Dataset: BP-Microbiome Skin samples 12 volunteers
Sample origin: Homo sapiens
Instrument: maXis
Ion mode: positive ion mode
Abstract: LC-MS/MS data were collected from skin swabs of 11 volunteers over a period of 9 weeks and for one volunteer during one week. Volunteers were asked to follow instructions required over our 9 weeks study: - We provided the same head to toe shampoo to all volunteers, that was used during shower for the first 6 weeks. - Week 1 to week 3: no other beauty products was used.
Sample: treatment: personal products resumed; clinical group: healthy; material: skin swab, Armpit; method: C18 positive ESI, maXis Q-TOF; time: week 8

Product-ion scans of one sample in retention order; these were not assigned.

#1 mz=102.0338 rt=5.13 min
79.014:839 88.027:999 97.031:693

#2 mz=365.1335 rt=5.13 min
101.061:443 123.041:322 138.987:403 143.107:451 152.038:395 161.094:362 161.122:403 205.187:48 233.076:379 245.069:370 246.128:330 247.127:354 277.075:379 291.018:411 311.153:370 347.373:298 348.367:338 349.195:411 349.250:362 363.194:298 365.137:999

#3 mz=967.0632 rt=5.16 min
161.119:483 216.914:550 225.169:517 233.067:500 300.174:347 338.110:483 356.285:567 357.190:339 464.876:364 479.245:440 539.362:381 592.929:372 638.680:390 650.105:372 661.881:356 706.891:347 756.572:525 784.966:356 785.300:483 797.474:364 835.249:364 852.033:440 855.158:559 891.497:415 893.457:364 893.968:364 922.015:999 922.998:525

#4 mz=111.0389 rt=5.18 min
79.018:638 87.006:680 87.079:521 88.024:712 94.010:383 96.010:659 97.020:436 97.035:999 101.039:574 106.033:542

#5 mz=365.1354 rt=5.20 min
76.882:41 97.104:103 99.077:486 101.055:267 137.130:322 146.039:103 198.220:41 208.915:376 214.098:438 248.893:41 256.869:376 260.969:75 267.032:322 304.994:185 329.181:342 332.283:329 334.407:62 347.325:164 348.252:212 363.317:274 363.397:417 365.138:999

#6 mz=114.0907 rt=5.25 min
92.043:232 114.092:999

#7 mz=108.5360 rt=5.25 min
75.563:39 98.015:460 98.513:999

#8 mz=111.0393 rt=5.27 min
79.021:948 87.003:999 97.027:658 99.017:734

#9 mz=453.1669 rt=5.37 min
128.939:446 137.892:107 149.131:589 177.091:677 177.125:624 185.097:464 193.126:553 201.167:910 205.125:999 258.893:714 271.151:767 325.119:785 326.220:785 335.061:535 342.228:696 354.262:696 359.206:107 415.290:749 419.303:500 422.986:446 427.294:910 428.853:767 430.440:606 451.228:696

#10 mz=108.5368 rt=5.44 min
87.002:864 90.963:837 96.010:999 104.016:932

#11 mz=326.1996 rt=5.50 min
109.103:692 129.049:324 133.100:734 144.032:538 165.090:376 165.164:290 166.129:401 183.175:999 184.179:470 185.184:444 201.181:350 207.137:410 211.133:299 235.203:248 254.148:384 264.168:529 265.326:401 268.274:606 291.196:538 293.250:307 309.228:316 311.209:572 311.303:572 316.124:504 324.083:282 326.202:478

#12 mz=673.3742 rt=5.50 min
95.085:285 97.106:239 111.045:228 148.990:401 164.957:220 233.177:201 239.133:393 272.757:243 301.208:467 308.960:513 313.155:204 327.200:324 328.201:312 331.154:999 332.155:297 333.172:351 353.131:255 392.201:243 401.151:201 470.309:220 475.103:220 491.123:266 495.089:228 496.182:243 640.321:289 657.488:201 659.368:228 671.057:251

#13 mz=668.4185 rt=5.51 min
85.024:132 118.089:150 127.072:185 139.034:132 144.031:122 323.804:138 324.255:122 326.198:999 326.690:157 327.202:175 328.190:182 343.221:135 346.196:213 347.032:160 353.146:160 401.149:125 450.274:128 461.334:225 463.283:179 473.117:135 491.155:244 495.084:153 530.260:132 618.421:150 634.327:128 655.300:272 666.374:135 666.426:135

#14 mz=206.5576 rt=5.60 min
105.033:999 106.035:400 160.987:300 178.999:293 195.048:485 197.010:321 204.062:342

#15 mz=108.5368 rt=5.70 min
90.951:999 98.015:413 98.511:541 99.530:436

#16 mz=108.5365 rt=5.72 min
86.999:910 88.020:253 91.020:999 98.009:164

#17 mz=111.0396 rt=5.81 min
87.003:99 88.005:450 88.024:480 91.025:999 91.054:114 92.957:236 96.016:549 97.030:420 98.958:328 99.011:442 100.031:420

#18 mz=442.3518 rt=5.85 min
85.028:197 86.034:144 99.082:159 125.052:235 165.128:129 172.100:201 175.154:216 191.040:129 195.109:178 220.935:197 232.922:227 236.155:163 267.051:159 288.808:174 304.963:136 313.137:201 331.193:182 340.813:185 381.185:201 391.288:170 394.109:208 396.919:163 419.172:208 423.328:216 424.365:166 431.004:136 440.365:220 442.353:999

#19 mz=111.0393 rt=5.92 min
79.014:71 87.003:230 88.024:999 97.026:205

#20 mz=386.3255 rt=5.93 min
140.072:787 177.083:197 177.141:984 197.884:817 213.015:999 245.222:591 318.933:515 319.110:817 322.336:954 327.247:802 332.146:681 341.166:878 353.252:802 358.826:863 365.165:575 369.176:727 369.352:591 371.157:999 371.226:303

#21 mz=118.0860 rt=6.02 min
100.019:110 118.087:999

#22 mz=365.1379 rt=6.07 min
158.964:314 163.073:293 179.144:136 235.154:378 247.146:307 248.912:214 255.151:350 264.928:243 264.986:350 265.142:421 291.198:300 307.057:457 331.223:257 341.236:285 347.333:235 363.277:521 365.140:999

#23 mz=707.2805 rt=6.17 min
102.067:230 212.137:168 249.119:258 261.101:230 279.060:209 301.215:264 304.231:206 320.871:165 323.211:158 337.128:275 356.837:220 365.135:999 366.139:347 368.153:127 399.037:185 399.175:223 400.178:168 430.299:134 441.284:141 448.214:203 519.113:130 539.072:134 548.822:127 574.229:185 588.334:158 629.465:141 645.430:172 663.248:148

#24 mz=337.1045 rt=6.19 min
170.158:411 191.147:397 219.873:397 256.881:312 268.102:376 269.892:290 277.029:220 281.057:369 297.916:283 317.192:213 319.270:290 335.225:213 337.106:999

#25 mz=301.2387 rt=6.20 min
81.075:483 103.037:406 121.102:440 191.178:999 200.885:440 201.980:51 209.192:517 211.202:356 221.119:364 227.200:347 256.888:381 275.086:347 283.184:305 283.222:423 301.242:584

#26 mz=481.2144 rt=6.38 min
98.924:330 124.023:544 125.099:366 140.070:633 141.074:250 232.133:482 244.168:303 244.904:366 312.234:419 313.267:312 315.188:535 331.204:428 343.269:357 357.130:285 363.219:384 365.136:606 376.253:455 385.315:598 399.303:357 401.264:285 411.104:232 415.128:348 419.271:205 427.344:232 447.309:348 461.326:277 479.300:312 481.217:999

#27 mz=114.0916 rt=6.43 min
82.552:299 114.091:999

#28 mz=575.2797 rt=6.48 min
107.086:465 177.130:370 279.157:577 281.250:422 297.133:310 297.243:301 301.144:379 304.075:284 329.174:353 335.003:319 359.063:370 361.172:388 363.245:448 371.904:568 384.133:301 395.183:319 456.335:542 461.872:267 463.831:336 486.729:258 495.389:362 521.366:250 525.254:353 535.137:370 549.366:379 559.961:293 573.424:267 575.285:999

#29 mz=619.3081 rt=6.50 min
125.136:223 187.112:118 246.122:130 265.115:148 273.105:106 275.083:133 277.141:112 291.129:160 310.868:121 335.155:160 338.139:145 338.274:112 341.213:121 345.190:121 411.051:130 423.841:124 459.120:214 479.697:124 485.265:133 491.164:139 491.296:187 492.306:112 499.359:136 539.412:139 539.990:142 585.324:115 609.284:112 619.309:999

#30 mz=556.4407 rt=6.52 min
148.122:358 173.154:999 174.156:358 191.169:379 215.929:358 220.938:296 226.956:331 228.213:503 252.923:358 273.197:372 278.894:303 283.196:351 286.781:358 329.239:296 362.945:331 403.070:324 469.839:296 474.348:303 482.187:393 510.309:317 519.348:324 523.369:365 535.320:386 539.406:379 540.415:289 550.699:475 553.970:289 556.433:579

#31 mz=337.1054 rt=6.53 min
95.050:240 106.931:325 151.096:325 163.081:280 176.079:225 222.118:290 261.091:195 274.127:195 284.838:340 291.197:270 295.163:275 298.179:275 311.040:190 313.102:125 317.206:175 335.308:155 337.101:999

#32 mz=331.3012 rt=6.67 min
126.070:42 131.176:42 149.059:999 151.099:307 152.070:280 155.187:280 185.154:280 210.905:307 240.263:245 253.287:293 257.159:259 278.838:161 279.270:98 281.123:224 295.272:210 307.213:217 310.189:349 313.288:251 315.145:189 329.202:468 331.302:370

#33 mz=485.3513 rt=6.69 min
124.082:353 133.086:999 134.093:372 199.131:286 199.153:292 200.128:366 217.002:268 221.132:432 254.149:353 263.151:353 265.167:414 283.203:384 329.207:305 330.922:366 384.737:268 421.246:280 434.346:378 452.347:274 455.838:280 465.352:274 476.847:329 476.860:366 477.332:305 478.354:378 479.316:402 479.345:487 479.816:305 481.262:329

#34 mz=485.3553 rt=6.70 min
89.062:775 99.080:392 113.063:416 133.082:424 177.113:895 188.103:471 199.136:480 221.141:368 223.142:488 240.131:431 252.879:376 265.166:424 283.197:735 289.166:392 295.689:471 299.193:431 301.270:480 330.929:416 359.214:496 384.234:384 392.760:480 407.183:424 421.405:416 467.374:392 468.320:527 476.837:999 477.341:503 485.355:400

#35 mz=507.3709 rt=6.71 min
89.058:863 117.089:360 125.139:671 126.065:344 133.086:999 141.161:512 142.091:440 144.083:616 169.199:416 177.117:440 179.110:408 191.106:384 199.119:551 209.953:503 243.147:424 272.192:496 275.004:527 278.725:488 313.749:352 335.749:360 339.717:408 414.756:464 415.258:360 433.004:392 443.295:471 458.946:368 498.856:360 501.875:440

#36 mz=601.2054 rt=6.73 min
109.107:438 133.081:353 175.103:398 177.144:561 201.127:359 204.098:294 226.953:327 233.081:359 253.180:320 258.899:353 271.167:281 278.009:320 286.845:313 301.136:287 303.161:274 314.863:333 381.103:274 471.254:418 480.164:385 494.801:346 502.842:405 541.003:300 567.362:379 593.408:398 593.975:385 594.411:313 599.019:287 601.199:999

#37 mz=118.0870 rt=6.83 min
96.439:188 118.086:999

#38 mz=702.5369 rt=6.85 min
117.091:181 133.086:468 134.086:192 169.104:247 175.102:199 188.100:299 221.134:206 226.944:214 255.170:177 261.117:192 278.884:192 295.167:195 298.176:188 313.190:203 329.365:214 372.364:214 405.116:203 544.671:199 612.454:184 617.730:192 629.365:199 652.418:184 685.117:188 686.538:236 687.205:273 687.393:232 700.434:214 702.541:999

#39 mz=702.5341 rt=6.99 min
96.926:195 133.084:753 142.940:246 177.115:390 183.211:283 191.109:232 227.130:293 283.173:279 390.852:293 404.236:209 459.274:270 489.091:218 489.144:205 499.158:195 503.331:297 506.155:274 549.907:246 553.133:205 637.370:205 641.401:237 648.439:205 664.744:260 673.398:246 685.524:195 686.517:251 687.070:195 699.417:190 702.528:999

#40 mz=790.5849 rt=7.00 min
89.066:471 117.087:455 133.085:422 161.114:503 166.090:390 183.220:479 255.281:414 293.026:406 317.213:536 338.962:455 343.221:463 369.199:390 421.189:414 425.230:447 462.291:479 462.829:374 475.692:406 478.710:658 534.222:471 592.367:430 660.803:463 705.254:374 721.341:487 755.233:406 774.556:398 786.543:447 788.339:439 790.589:999

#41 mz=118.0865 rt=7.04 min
75.917:22 118.087:999

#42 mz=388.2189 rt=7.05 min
85.096:53 139.858:92 145.004:83 148.988:999 149.085:29 149.884:40 149.991:154 150.989:79 166.996:201 168.010:62 227.169:45 241.859:49 281.243:83 285.843:47 303.891:62 322.836:62 324.997:45 338.231:46 340.047:43 343.218:70 345.099:53 354.759:66 360.255:36 369.256:35 379.255:63 386.268:63 386.670:53 388.218:98

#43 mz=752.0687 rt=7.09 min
101.095:384 115.112:769 117.093:378 159.137:402 173.155:532 175.128:343 214.157:307 231.199:302 233.178:621 269.716:420 289.238:361 291.245:296 301.208:443 335.225:349 356.780:272 360.893:355 409.196:999 429.277:290 498.377:284 502.891:414 531.176:313 559.397:272 576.924:325 711.948:520 729.549:372 732.215:296 743.551:745 752.071:514

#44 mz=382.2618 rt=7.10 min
80.945:464 85.101:562 89.058:999 132.052:482 134.088:410 136.837:54 144.033:294 177.117:285 233.073:312 239.234:758 240.248:303 253.088:490 271.852:428 274.167:116 322.354:232 323.193:384 325.144:410 330.966:285 331.241:392 340.355:464 363.306:490 364.303:419

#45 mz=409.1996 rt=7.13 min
120.986:369 133.100:521 172.993:326 177.115:87 238.059:376 240.248:290 317.213:304 387.694:43 391.209:297 397.851:456 409.198:999

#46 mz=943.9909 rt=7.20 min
95.048:321 184.889:280 271.196:327 295.204:251 311.826:327 327.168:240 333.237:205 336.923:269 344.010:263 360.194:315 408.753:263 411.310:210 435.038:275 459.926:245 468.819:263 477.016:292 480.225:298 523.830:216 535.100:216 559.283:205 567.802:345 577.220:345 599.292:310 818.057:304 899.236:228 927.896:339 941.498:257 943.998:999

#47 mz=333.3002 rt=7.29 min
83.087:532 89.059:999 99.061:412 101.059:467 102.868:192 133.086:495 133.102:605 149.060:403 151.099:578 183.096:440 203.928:55 218.919:284 227.244:495 243.240:522 264.951:467 271.272:568 275.116:495 282.191:247 311.275:302 313.324:348 330.835:376 331.298:358 333.304:687

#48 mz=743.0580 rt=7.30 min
99.081:320 101.096:326 115.112:550 117.089:999 169.099:326 173.156:609 175.137:342 203.165:315 214.157:539 232.185:347 233.174:470 252.210:310 269.714:347 298.743:588 310.231:358 319.252:326 329.095:315 337.117:310 343.004:406 356.780:331 369.279:326 389.293:342 482.375:305 500.793:358 660.456:299 676.093:326 684.098:310 741.079:363

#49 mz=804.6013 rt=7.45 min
89.056:251 125.034:211 133.087:440 140.065:238 155.180:224 177.113:357 212.215:198 253.120:229 293.175:202 311.184:238 318.191:220 318.798:216 343.210:255 372.971:282 416.255:198 463.215:211 482.327:273 485.305:198 526.453:198 548.230:273 590.352:202 591.347:198 601.162:220 616.752:202 694.913:242 787.584:348 788.685:220 804.604:999

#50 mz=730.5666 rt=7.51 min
97.098:775 112.086:656 120.089:805 171.993:745 172.040:984 174.138:686 175.133:671 179.107:835 193.120:760 262.871:641 272.180:910 289.240:656 312.838:805 322.732:969 337.102:805 363.238:671 369.879:745 400.942:641 405.240:611 476.872:626 491.204:611 543.697:656 569.376:626 617.142:656 625.104:626 711.545:671 724.612:745 728.546:999

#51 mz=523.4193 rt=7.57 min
115.073:217 133.086:999 163.076:335 167.142:296 177.112:624 184.894:296 249.122:270 265.158:296 275.198:289 283.073:276 284.262:276 285.221:315 293.840:368 327.201:283 328.219:250 329.312:302 330.293:256 369.787:230 370.839:309 381.325:276 401.173:250 411.789:263 416.697:361 436.370:237 479.390:296 516.349:355 520.604:243 523.413:611
